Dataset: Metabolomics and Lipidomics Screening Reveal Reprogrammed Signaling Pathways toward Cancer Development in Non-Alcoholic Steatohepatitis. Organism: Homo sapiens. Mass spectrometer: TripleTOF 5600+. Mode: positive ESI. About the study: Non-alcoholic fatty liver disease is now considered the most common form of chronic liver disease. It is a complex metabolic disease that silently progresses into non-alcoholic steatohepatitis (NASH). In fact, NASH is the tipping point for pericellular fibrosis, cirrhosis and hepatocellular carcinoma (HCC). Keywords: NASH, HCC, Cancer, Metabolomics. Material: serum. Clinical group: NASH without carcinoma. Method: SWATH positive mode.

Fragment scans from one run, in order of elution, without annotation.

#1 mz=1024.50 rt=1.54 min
mass | Height
--- | ---
191.040 | 111
203.052 | 999
219.026 | 207
383.116 | 829
384.117 | 166
664.530 | 135
666.521 | 122
668.517 | 121
776.469 | 120
778.448 | 352
780.442 | 636
782.445 | 868
784.440 | 660
786.434 | 401
788.444 | 225
794.424 | 287
796.419 | 400
798.421 | 478
800.415 | 272
802.405 | 203
804.439 | 124
812.390 | 118
814.394 | 120
863.532 | 123
865.545 | 108
890.544 | 193
892.553 | 227
904.529 | 118
958.314 | 112
960.323 | 120
1008.470 | 137
1012.276 | 161
1014.295 | 176
1016.271 | 279
1018.277 | 160
1020.277 | 154

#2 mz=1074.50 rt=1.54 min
mass | Height
--- | ---
191.040 | 145
203.054 | 887
219.027 | 248
280.090 | 168
383.116 | 999
384.122 | 190
778.446 | 196
780.435 | 411
782.441 | 599
784.443 | 397
786.442 | 312
788.435 | 146
794.429 | 139
796.427 | 173
798.410 | 218
800.415 | 163
802.430 | 141
821.512 | 107
890.525 | 129
892.563 | 132
894.534 | 143
906.519 | 108
954.316 | 141
956.307 | 162
958.311 | 182
960.315 | 122
962.304 | 118
983.622 | 101
1054.412 | 114
1054.583 | 130
1062.429 | 170
1064.370 | 103
1066.414 | 161
1068.427 | 175
1070.374 | 150
1072.426 | 115

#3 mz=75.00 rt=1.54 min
mass | Height
--- | ---
53.002 | 50
55.056 | 41
56.050 | 80
57.057 | 29
58.066 | 388
59.061 | 990
59.808 | 28
60.045 | 999
61.041 | 526
62.040 | 25
65.041 | 29
69.047 | 22
70.066 | 264
71.071 | 22
72.081 | 39

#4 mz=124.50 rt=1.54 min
mass | Height
--- | ---
53.038 | 30
55.054 | 81
56.049 | 131
57.056 | 30
58.064 | 563
59.071 | 268
60.044 | 92
60.081 | 42
61.039 | 98
68.049 | 37
70.064 | 999
71.065 | 107
72.080 | 155
80.947 | 54
81.032 | 26
82.025 | 37
82.064 | 37
83.021 | 22
83.059 | 107
84.079 | 591
85.082 | 67
86.071 | 44
90.054 | 26
98.096 | 49
99.043 | 29
101.069 | 21
102.054 | 116
104.106 | 74
114.065 | 199
116.070 | 119
117.065 | 39
118.085 | 530
119.089 | 63

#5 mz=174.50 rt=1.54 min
mass | Height
--- | ---
57.034 | 80
58.065 | 165
59.062 | 269
60.080 | 223
67.054 | 63
69.033 | 88
70.065 | 670
80.947 | 228
82.945 | 73
84.080 | 575
85.028 | 400
85.077 | 84
90.975 | 71
95.059 | 77
97.029 | 65
102.091 | 70
103.039 | 295
110.070 | 136
116.070 | 207
118.085 | 976
119.087 | 72
127.038 | 102
130.086 | 468
143.116 | 545
144.109 | 134
145.049 | 190
157.096 | 170
158.092 | 95
159.075 | 66
160.034 | 60
160.096 | 244
162.111 | 999
163.058 | 101
163.113 | 131
166.083 | 456
171.074 | 155

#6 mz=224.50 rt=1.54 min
mass | Height
--- | ---
80.947 | 39
84.080 | 23
90.977 | 22
144.101 | 999
145.104 | 114
160.095 | 20
203.051 | 194
204.055 | 70
205.059 | 26

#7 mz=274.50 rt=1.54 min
mass | Height
--- | ---
80.948 | 690
82.945 | 232
90.977 | 92
96.922 | 60
104.108 | 55
104.993 | 162
116.993 | 46
125.000 | 38
135.004 | 116
138.907 | 57
140.903 | 55
144.102 | 349
149.024 | 215
150.022 | 38
160.036 | 155
161.035 | 39
162.051 | 64
164.030 | 50
165.015 | 173
166.084 | 39
191.041 | 50
196.864 | 50
198.862 | 57
203.052 | 999
204.056 | 202
205.062 | 57
206.896 | 35
214.009 | 40
216.921 | 67
219.084 | 48
220.066 | 51
221.019 | 143
225.035 | 229
232.106 | 58
258.110 | 76
261.008 | 32

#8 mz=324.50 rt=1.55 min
mass | Height
--- | ---
80.948 | 342
82.945 | 128
90.977 | 57
96.921 | 39
104.993 | 31
134.020 | 40
136.049 | 100
138.053 | 38
138.907 | 133
140.904 | 91
158.965 | 47
160.035 | 138
162.050 | 54
162.951 | 30
164.029 | 58
166.085 | 38
169.061 | 34
172.981 | 49
191.042 | 198
196.866 | 41
198.863 | 37
203.053 | 999
204.056 | 141
205.061 | 34
206.893 | 31
210.121 | 27
216.923 | 94
218.920 | 38
219.027 | 39
219.083 | 54
221.023 | 45
232.104 | 48
233.002 | 32
261.012 | 29
280.092 | 66
301.141 | 57

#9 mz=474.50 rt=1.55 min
mass | Height
--- | ---
80.948 | 560
82.945 | 200
134.018 | 117
138.906 | 189
140.902 | 131
160.035 | 329
162.051 | 152
164.029 | 236
191.041 | 565
196.865 | 686
198.862 | 693
200.859 | 185
203.054 | 999
206.893 | 203
208.890 | 185
216.925 | 606
218.921 | 192
219.082 | 231
220.067 | 178
226.952 | 237
254.824 | 644
256.820 | 956
258.817 | 409
280.091 | 350
306.968 | 203
312.781 | 364
314.779 | 706
316.778 | 559
318.771 | 183
318.972 | 162
320.967 | 114
342.065 | 154
370.744 | 114
372.735 | 210
374.735 | 146
467.108 | 128

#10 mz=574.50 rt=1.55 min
mass | Height
--- | ---
80.947 | 183
138.904 | 126
160.033 | 177
164.029 | 180
191.039 | 427
196.864 | 519
198.861 | 563
200.858 | 191
203.052 | 249
206.892 | 220
208.890 | 125
216.921 | 311
218.918 | 145
219.079 | 175
220.066 | 163
232.102 | 199
254.823 | 705
256.820 | 999
258.816 | 491
260.813 | 135
264.851 | 131
270.798 | 134
272.793 | 140
280.091 | 434
306.966 | 126
338.919 | 180
342.066 | 140
370.742 | 306
372.739 | 541
374.734 | 503
376.732 | 225
376.931 | 175
378.924 | 146
382.765 | 122
384.760 | 173
482.833 | 117

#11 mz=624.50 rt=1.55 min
mass | Height
--- | ---
80.947 | 163
191.039 | 462
196.865 | 364
198.861 | 360
200.858 | 135
203.052 | 555
206.893 | 182
216.922 | 211
219.082 | 216
220.067 | 205
232.103 | 188
254.823 | 697
256.820 | 999
258.817 | 509
264.853 | 114
272.794 | 136
280.093 | 324
312.780 | 191
314.778 | 239
316.773 | 170
338.918 | 167
355.064 | 128
370.740 | 163
372.738 | 248
374.733 | 229
383.114 | 233
428.699 | 325
430.697 | 569
432.694 | 505
434.691 | 321
436.684 | 116
446.672 | 112
448.661 | 127
488.660 | 216
492.651 | 132
606.566 | 126

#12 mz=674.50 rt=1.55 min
mass | Height
--- | ---
191.040 | 392
196.863 | 193
198.861 | 259
203.053 | 999
206.890 | 118
216.922 | 213
219.083 | 136
220.068 | 125
254.823 | 456
256.821 | 817
258.816 | 318
270.797 | 112
272.796 | 162
280.093 | 292
306.961 | 162
312.781 | 244
314.779 | 413
316.777 | 286
370.739 | 160
372.739 | 352
374.735 | 291
376.730 | 138
382.767 | 114
383.114 | 314
430.698 | 269
432.696 | 204
434.690 | 114
482.827 | 107
486.654 | 219
488.658 | 544
490.651 | 646
492.850 | 132
494.837 | 270
496.835 | 141
546.610 | 109
548.615 | 147

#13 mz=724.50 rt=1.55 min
mass | Height
--- | ---
191.039 | 153
203.052 | 999
219.025 | 137
219.082 | 76
254.823 | 142
256.821 | 252
258.815 | 150
280.091 | 209
314.777 | 108
370.743 | 134
372.738 | 269
374.733 | 265
376.732 | 115
383.116 | 508
384.114 | 111
428.696 | 119
430.693 | 182
432.690 | 208
434.689 | 119
490.651 | 95
538.792 | 81
540.791 | 75
546.613 | 202
548.613 | 248
550.610 | 201
552.607 | 138
552.795 | 89
554.791 | 114
556.635 | 76
562.587 | 76
564.580 | 106
566.583 | 86
596.757 | 74
600.743 | 73
716.661 | 76
718.647 | 72

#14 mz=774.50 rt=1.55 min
mass | Height
--- | ---
191.040 | 241
203.052 | 999
254.824 | 214
256.818 | 305
280.091 | 262
370.737 | 202
372.737 | 275
374.734 | 249
383.115 | 447
430.695 | 586
432.694 | 551
434.690 | 315
486.660 | 211
488.656 | 432
546.612 | 420
548.611 | 502
550.607 | 423
552.603 | 201
564.578 | 232
604.572 | 607
606.568 | 670
608.568 | 621
610.559 | 343
622.536 | 199
662.530 | 423
664.524 | 599
666.526 | 642
668.525 | 378
670.510 | 237
680.493 | 263
682.496 | 238
720.491 | 255
722.490 | 478
724.481 | 504
726.480 | 327
738.460 | 236

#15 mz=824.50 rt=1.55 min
mass | Height
--- | ---
191.039 | 103
203.051 | 999
204.055 | 128
219.025 | 113
254.819 | 92
256.820 | 123
280.090 | 120
372.736 | 121
374.732 | 86
383.115 | 350
428.698 | 88
430.690 | 158
432.688 | 163
434.686 | 69
488.653 | 204
546.614 | 123
548.607 | 178
550.607 | 142
552.609 | 75
604.568 | 83
606.570 | 124
608.565 | 86
662.525 | 152
664.526 | 233
666.528 | 245
668.517 | 156
670.530 | 71
722.479 | 73
724.470 | 123
778.444 | 79
780.443 | 193
782.443 | 248
784.434 | 165
786.430 | 117
800.411 | 110
802.414 | 113

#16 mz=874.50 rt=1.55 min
mass | Height
--- | ---
191.039 | 99
203.051 | 999
204.055 | 103
219.025 | 129
280.091 | 129
383.116 | 683
384.117 | 144
566.570 | 82
604.568 | 88
606.571 | 81
664.528 | 116
670.705 | 109
678.513 | 112
680.491 | 160
682.499 | 177
684.492 | 92
684.586 | 82
714.672 | 87
716.664 | 99
718.648 | 87
720.484 | 121
738.466 | 80
778.440 | 161
780.439 | 346
782.441 | 390
784.433 | 244
786.437 | 137
794.424 | 101
796.419 | 146
798.410 | 168
800.409 | 193
832.587 | 99
850.569 | 84
857.533 | 113
861.519 | 142
869.516 | 91

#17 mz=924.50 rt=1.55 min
mass | Height
--- | ---
191.042 | 155
203.054 | 999
219.027 | 177
280.092 | 205
383.116 | 592
432.691 | 157
490.653 | 189
546.613 | 251
548.612 | 343
550.607 | 301
552.604 | 151
564.587 | 145
606.573 | 246
608.563 | 166
610.563 | 144
722.490 | 386
724.478 | 291
726.481 | 277
738.464 | 183
740.462 | 150
742.451 | 147
778.455 | 199
780.450 | 341
782.439 | 499
784.439 | 564
786.440 | 334
788.435 | 177
790.469 | 150
794.427 | 217
796.416 | 478
798.417 | 387
800.421 | 412
802.406 | 270
902.553 | 184
904.540 | 194
914.539 | 152

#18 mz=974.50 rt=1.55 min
mass | Height
--- | ---
191.039 | 112
203.052 | 999
219.026 | 153
280.091 | 128
383.114 | 819
384.116 | 175
430.696 | 122
548.610 | 131
604.570 | 202
606.565 | 221
608.561 | 140
664.532 | 177
666.520 | 179
778.446 | 358
780.441 | 619
782.442 | 593
784.439 | 534
786.430 | 361
786.635 | 161
788.446 | 225
794.426 | 218
796.413 | 260
798.408 | 388
800.409 | 295
802.421 | 224
804.426 | 192
806.616 | 126
812.383 | 114
814.397 | 121
816.389 | 116
954.320 | 147
956.307 | 254
958.305 | 224
960.312 | 180
962.315 | 153
972.291 | 118

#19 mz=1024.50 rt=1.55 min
mass | Height
--- | ---
191.042 | 139
203.054 | 873
219.027 | 231
280.091 | 193
383.117 | 741
662.529 | 141
664.523 | 224
776.453 | 141
778.440 | 448
780.451 | 999
782.443 | 949
784.441 | 859
786.425 | 488
788.447 | 224
792.455 | 172
794.421 | 342
796.424 | 460
798.413 | 580
800.412 | 559
802.414 | 295
804.407 | 139
859.544 | 167
863.545 | 194
890.539 | 146
892.545 | 163
894.531 | 160
902.372 | 135
906.574 | 152
958.340 | 159
1005.597 | 158
1012.270 | 156
1014.271 | 321
1016.271 | 405
1018.259 | 375
1020.288 | 226
1022.283 | 182

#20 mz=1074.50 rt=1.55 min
mass | Height
--- | ---
191.042 | 166
203.052 | 923
219.026 | 272
280.093 | 239
383.115 | 999
384.121 | 166
778.448 | 284
780.444 | 742
782.440 | 824
784.434 | 632
786.427 | 381
788.449 | 177
794.421 | 224
796.427 | 328
798.411 | 380
800.410 | 241
802.408 | 173
861.533 | 143
890.544 | 176
894.547 | 149
896.376 | 131
910.505 | 162
954.308 | 223
956.312 | 198
958.329 | 270
972.297 | 178
1056.339 | 135
1060.399 | 129
1061.434 | 142
1062.389 | 146
1064.416 | 223
1066.400 | 232
1067.405 | 156
1068.414 | 306
1069.840 | 190
1072.217 | 213

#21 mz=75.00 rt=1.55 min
mass | Height
--- | ---
53.003 | 60
55.055 | 78
56.050 | 67
57.058 | 49
58.066 | 458
58.879 | 25
59.060 | 899
59.864 | 32
60.045 | 999
61.040 | 564
62.048 | 29
65.040 | 27
69.047 | 21
70.066 | 298
72.079 | 34
73.083 | 26

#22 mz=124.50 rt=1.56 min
mass | Height
--- | ---
53.038 | 34
55.054 | 124
56.050 | 134
57.056 | 41
58.064 | 551
59.071 | 244
60.044 | 98
60.079 | 29
61.039 | 79
68.049 | 45
70.064 | 999
71.066 | 91
72.081 | 231
74.060 | 21
80.947 | 54
82.026 | 37
82.064 | 34
83.059 | 112
84.080 | 578
85.081 | 66
86.070 | 41
96.076 | 20
98.095 | 52
99.042 | 32
102.054 | 124
104.105 | 82
114.066 | 209
116.070 | 139
117.068 | 38
118.085 | 457
119.088 | 51

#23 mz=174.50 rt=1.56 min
mass | Height
--- | ---
56.049 | 85
57.033 | 88
58.065 | 172
59.063 | 247
60.080 | 205
67.053 | 69
69.033 | 68
70.064 | 684
72.080 | 75
80.947 | 228
82.944 | 90
83.059 | 73
84.080 | 616
85.028 | 420
90.976 | 94
95.059 | 69
97.027 | 62
102.090 | 158
103.038 | 301
110.070 | 149
116.070 | 218
118.086 | 875
127.039 | 116
130.087 | 468
143.118 | 512
144.103 | 77
145.050 | 187
157.098 | 206
158.094 | 77
159.077 | 64
160.098 | 260
162.113 | 999
163.059 | 108
163.116 | 146
166.085 | 430
171.077 | 140

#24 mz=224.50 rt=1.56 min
mass | Height
--- | ---
58.065 | 23
80.947 | 34
84.080 | 24
144.101 | 999
145.104 | 131
191.040 | 21
203.051 | 203
204.056 | 58

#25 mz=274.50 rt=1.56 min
mass | Height
--- | ---
80.948 | 673
82.945 | 205
90.977 | 85
96.922 | 53
104.107 | 60
104.993 | 199
116.992 | 49
124.999 | 41
134.018 | 29
135.003 | 111
138.054 | 28
138.906 | 42
140.904 | 35
144.103 | 406
145.104 | 31
149.024 | 245
150.020 | 41
160.035 | 124
162.050 | 120
164.030 | 35
165.014 | 174
191.043 | 51
196.864 | 44
198.863 | 27
203.052 | 999
204.056 | 177
205.063 | 33
206.892 | 30
214.008 | 30
216.923 | 47
219.083 | 56
220.069 | 33
221.018 | 74
225.034 | 169
232.103 | 69
258.110 | 56

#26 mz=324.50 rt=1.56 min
mass | Height
--- | ---
80.948 | 292
82.945 | 88
90.977 | 45
96.922 | 30
104.993 | 38
134.017 | 33
136.048 | 81
138.906 | 95
140.902 | 58
158.963 | 59
160.034 | 106
162.050 | 99
162.114 | 25
162.950 | 30
164.029 | 54
165.011 | 28
166.084 | 28
169.059 | 33
172.979 | 56
187.059 | 25
191.040 | 128
198.862 | 25
203.052 | 999
204.056 | 128
205.058 | 31
216.924 | 71
219.027 | 34
219.082 | 32
220.066 | 25
221.017 | 38
225.034 | 32
232.104 | 37
232.999 | 35
261.010 | 38
280.093 | 53
301.140 | 49

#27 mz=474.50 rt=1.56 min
mass | Height
--- | ---
80.948 | 424
82.945 | 181
138.906 | 205
140.903 | 109
160.035 | 295
162.049 | 228
164.030 | 169
191.040 | 427
196.865 | 597
198.862 | 565
200.859 | 165
203.053 | 999
206.894 | 159
207.021 | 119
208.890 | 118
216.923 | 465
218.920 | 149
219.082 | 160
220.069 | 158
226.952 | 166
254.823 | 493
256.820 | 664
258.817 | 329
280.092 | 240
280.963 | 115
306.969 | 196
312.783 | 424
314.778 | 590
316.778 | 402
318.770 | 171
318.970 | 215
338.919 | 126
341.020 | 127
372.735 | 136
374.732 | 136
445.115 | 108

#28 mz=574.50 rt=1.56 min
mass | Height
--- | ---
80.947 | 175
160.034 | 192
162.049 | 262
164.029 | 159
191.040 | 490
196.864 | 587
198.860 | 569
200.041 | 140
200.859 | 209
203.053 | 308
206.893 | 147
207.013 | 134
208.890 | 134
216.921 | 291
219.080 | 206
220.067 | 185
232.102 | 197
254.824 | 630
256.820 | 999
258.817 | 518
260.813 | 134
271.965 | 144
272.795 | 165
280.092 | 332
335.911 | 162
338.913 | 213
340.925 | 127
342.061 | 198
364.921 | 129
370.739 | 255
372.739 | 449
374.735 | 431
376.729 | 218
376.928 | 167
378.929 | 221
432.690 | 149

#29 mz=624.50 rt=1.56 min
mass | Height
--- | ---
80.947 | 115
160.032 | 118
191.039 | 343
196.865 | 302
198.861 | 344
200.860 | 119
203.051 | 519
206.892 | 107
216.923 | 210
219.082 | 152
220.065 | 157
254.822 | 710
256.820 | 999
258.817 | 461
270.798 | 115
272.793 | 158
280.091 | 266
312.781 | 132
314.778 | 254
316.773 | 113
338.919 | 150
370.740 | 111
372.739 | 270
374.735 | 212
383.116 | 137
428.696 | 205
430.697 | 489
432.693 | 469
434.688 | 258
436.693 | 103
446.674 | 133
448.664 | 108
488.655 | 184
490.652 | 171
608.562 | 106
610.178 | 141

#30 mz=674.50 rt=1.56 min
mass | Height
--- | ---
191.039 | 473
196.863 | 279
198.861 | 335
203.052 | 999
216.923 | 234
219.082 | 162
220.064 | 133
254.823 | 483
256.820 | 875
258.816 | 510
272.791 | 161
280.092 | 414
306.963 | 177
312.780 | 253
314.777 | 497
316.776 | 307
370.738 | 243
372.738 | 393
374.732 | 374
376.731 | 149
383.112 | 253
428.696 | 179
430.694 | 267
432.693 | 410
434.687 | 203
446.665 | 131
486.656 | 271
490.650 | 677
492.842 | 168
494.842 | 246
496.828 | 149
546.610 | 194
548.605 | 214
550.609 | 143
658.707 | 173
660.686 | 146

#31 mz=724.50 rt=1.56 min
mass | Height
--- | ---
191.040 | 191
203.053 | 999
204.055 | 86
216.923 | 99
219.026 | 160
219.083 | 98
254.825 | 196
256.822 | 221
258.818 | 170
280.091 | 294
306.961 | 81
314.780 | 108
366.917 | 75
370.744 | 136
372.737 | 310
374.732 | 253
383.115 | 412
428.699 | 130
430.696 | 268
432.693 | 263
434.687 | 117
488.655 | 110
490.652 | 133
542.789 | 75
544.621 | 106
544.784 | 82
546.612 | 225
548.609 | 379
550.605 | 220
552.615 | 151
552.805 | 100
562.592 | 92
564.582 | 105
566.585 | 77
608.561 | 81
714.666 | 142

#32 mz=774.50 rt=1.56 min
mass | Height
--- | ---
191.040 | 220
203.053 | 999
256.820 | 302
280.092 | 221
372.740 | 221
374.734 | 226
383.117 | 444
430.697 | 556
432.695 | 551
434.687 | 230
486.652 | 182
488.656 | 484
490.651 | 514
546.615 | 433
548.610 | 537
550.606 | 427
552.602 | 264
562.581 | 196
564.591 | 195
604.573 | 469
606.569 | 738
608.567 | 627
610.567 | 345
620.548 | 188
622.541 | 216
662.529 | 407
664.525 | 575
666.525 | 567
668.517 | 390
670.515 | 207
680.506 | 277
682.501 | 264
720.491 | 215
722.484 | 379
724.479 | 377
726.482 | 306

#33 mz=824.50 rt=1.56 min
mass | Height
--- | ---
191.041 | 156
203.053 | 999
219.028 | 146
254.821 | 134
256.821 | 138
280.093 | 187
372.734 | 154
383.118 | 489
430.696 | 256
432.692 | 243
488.650 | 274
492.651 | 134
546.610 | 234
548.611 | 234
550.605 | 226
606.566 | 198
608.561 | 175
610.570 | 125
622.544 | 145
662.534 | 308
664.531 | 481
666.526 | 396
668.519 | 332
670.528 | 159
722.483 | 201
724.481 | 197
726.483 | 148
778.452 | 251
780.446 | 501
782.441 | 462
784.440 | 421
786.441 | 224
800.425 | 201
802.413 | 283
812.398 | 129
814.408 | 149

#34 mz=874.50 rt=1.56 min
mass | Height
--- | ---
191.041 | 172
203.052 | 999
219.026 | 144
256.819 | 104
280.095 | 151
383.115 | 454
430.694 | 115
448.673 | 107
488.657 | 110
490.651 | 195
548.611 | 120
562.584 | 108
564.574 | 140
604.584 | 130
606.568 | 128
662.537 | 128
664.524 | 169
666.521 | 156
670.516 | 152
680.497 | 158
682.495 | 165
684.503 | 125
720.491 | 133
776.449 | 113
778.443 | 288
780.437 | 576
782.439 | 529
784.440 | 350
786.446 | 101
796.427 | 169
798.410 | 263
800.412 | 322
832.587 | 102
857.539 | 135
862.561 | 115
863.529 | 191

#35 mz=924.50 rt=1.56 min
mass | Height
--- | ---
191.041 | 159
203.054 | 999
219.029 | 151
280.094 | 225
383.118 | 745
490.656 | 151
546.614 | 245
548.612 | 356
550.611 | 252
552.613 | 137
564.580 | 171
606.570 | 220
608.574 | 200
722.483 | 500
724.483 | 379
726.486 | 253
728.485 | 137
728.671 | 160
738.464 | 152
740.459 | 175
746.632 | 137
780.446 | 315
782.446 | 397
784.430 | 480
786.433 | 530
788.441 | 184
794.433 | 199
796.423 | 513
798.413 | 419
800.416 | 300
802.411 | 239
902.559 | 169
906.531 | 167
908.513 | 187
912.633 | 138
922.546 | 194

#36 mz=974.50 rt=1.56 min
mass | Height
--- | ---
191.038 | 141
203.052 | 999
219.024 | 207
280.091 | 154
383.116 | 847
430.691 | 149
604.571 | 156
606.565 | 172
608.570 | 174
664.522 | 170
666.525 | 195
668.520 | 137
778.441 | 409
780.448 | 683
782.441 | 775
784.439 | 663
786.429 | 340
788.426 | 247
794.414 | 296
796.426 | 360
798.411 | 448
800.413 | 330
802.417 | 284
814.409 | 128
859.538 | 123
861.543 | 132
863.536 | 173
954.327 | 240
956.311 | 404
958.325 | 315
960.308 | 259
962.314 | 240
964.542 | 120
970.307 | 183
971.618 | 146
972.289 | 222

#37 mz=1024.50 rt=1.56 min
mass | Height
--- | ---
191.040 | 105
203.052 | 850
204.057 | 113
219.026 | 181
280.093 | 108
383.116 | 999
384.123 | 142
662.533 | 79
664.531 | 108
666.526 | 93
668.523 | 81
670.713 | 82
776.466 | 90
778.451 | 266
780.448 | 545
782.445 | 657
784.436 | 485
786.433 | 299
788.429 | 187
792.445 | 73
794.426 | 158
796.419 | 316
798.412 | 367
800.411 | 270
802.410 | 146
810.410 | 79
840.395 | 83
861.543 | 111
890.528 | 102
892.533 | 76
894.549 | 75
896.530 | 104
898.348 | 78
1014.280 | 103
1016.270 | 162
1018.274 | 123

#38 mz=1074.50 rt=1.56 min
mass | Height
--- | ---
203.051 | 626
219.026 | 157
280.092 | 87
383.114 | 999
384.112 | 140
778.450 | 166
780.447 | 305
782.438 | 362
784.434 | 287
786.430 | 205
794.430 | 86
796.422 | 143
798.414 | 229
800.414 | 165
859.539 | 68
864.489 | 77
892.529 | 82
894.530 | 117
896.349 | 68
898.363 | 82
908.512 | 70
910.534 | 81
950.526 | 63
956.323 | 128
958.314 | 94
960.324 | 81
970.299 | 74
972.292 | 72
1030.272 | 62
1036.452 | 83
1041.424 | 67
1053.391 | 78
1066.419 | 96
1067.474 | 74
1070.430 | 77
1072.474 | 64

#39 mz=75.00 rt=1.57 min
mass | Height
--- | ---
53.004 | 24
55.055 | 73
56.050 | 45
57.058 | 44
58.065 | 387
59.061 | 780
59.863 | 29
60.045 | 999
61.041 | 442
62.046 | 32
67.049 | 30
69.045 | 30
70.066 | 242
72.081 | 59

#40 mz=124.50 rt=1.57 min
mass | Height
--- | ---
53.037 | 36
55.053 | 154
56.049 | 147
57.056 | 51
58.064 | 619
59.070 | 230
60.043 | 120
60.079 | 40
61.039 | 90
68.049 | 53
69.056 | 21
70.064 | 999
71.067 | 89
72.080 | 277
80.947 | 51
82.025 | 28
82.064 | 41
83.059 | 102
84.079 | 538
85.082 | 66
86.070 | 38
90.054 | 24
90.975 | 21
98.095 | 62
99.041 | 31
102.054 | 109
104.106 | 71
114.065 | 192
115.067 | 29
116.069 | 139
117.067 | 35
118.085 | 466
119.088 | 53
